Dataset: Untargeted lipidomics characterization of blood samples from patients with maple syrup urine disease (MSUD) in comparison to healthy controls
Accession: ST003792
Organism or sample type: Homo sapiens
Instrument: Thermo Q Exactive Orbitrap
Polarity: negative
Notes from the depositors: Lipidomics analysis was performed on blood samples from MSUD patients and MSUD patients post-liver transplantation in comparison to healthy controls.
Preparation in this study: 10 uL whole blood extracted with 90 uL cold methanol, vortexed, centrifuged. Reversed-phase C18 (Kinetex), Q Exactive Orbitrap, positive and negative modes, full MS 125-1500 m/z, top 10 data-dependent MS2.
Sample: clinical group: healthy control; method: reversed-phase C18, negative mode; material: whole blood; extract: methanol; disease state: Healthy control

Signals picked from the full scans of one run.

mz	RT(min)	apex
639.5763	2.73	3.7e4
353.2002	2.73	3.6e4
813.5465	2.73	3.0e4
850.5243	2.74	2.6e5
492.3461	2.74	2.3e5
577.4842	2.74	1.7e5
899.5307	2.74	1.5e5
555.4424	2.74	1.4e5
849.5106	2.74	7.7e4
725.5212	2.74	6.9e4
221.0814	2.74	4.6e4
404.2676	2.74	4.0e4
689.4767	2.75	2.9e5
901.5453	2.75	2.4e5
456.2391	2.75	6.3e4
426.3228	2.75	5.7e4
468.2388	2.75	5.5e4
531.4420	2.75	5.4e4
864.5900	2.75	5.0e4
944.6244	2.75	3.3e4
255.2463	2.75	3.2e4
474.3624	2.76	1.2e5
524.2768	2.76	1.2e5
415.3220	2.76	1.0e5
383.3533	2.76	9.2e4
136.8903	2.76	7.5e4
536.3727	2.76	3.9e4
229.1442	2.76	3.6e4
135.8934	2.76	3.2e4
495.4421	2.76	3.2e4
411.3845	2.78	2.6e5
578.3829	2.78	1.5e5
845.5738	2.78	1.3e5
335.2957	2.78	1.2e5
806.5514	2.78	1.1e5
187.0968	2.78	8.9e4
712.4605	2.78	7.6e4
886.5809	2.78	7.1e4
392.3089	2.78	4.3e4
784.4774	2.78	2.3e5
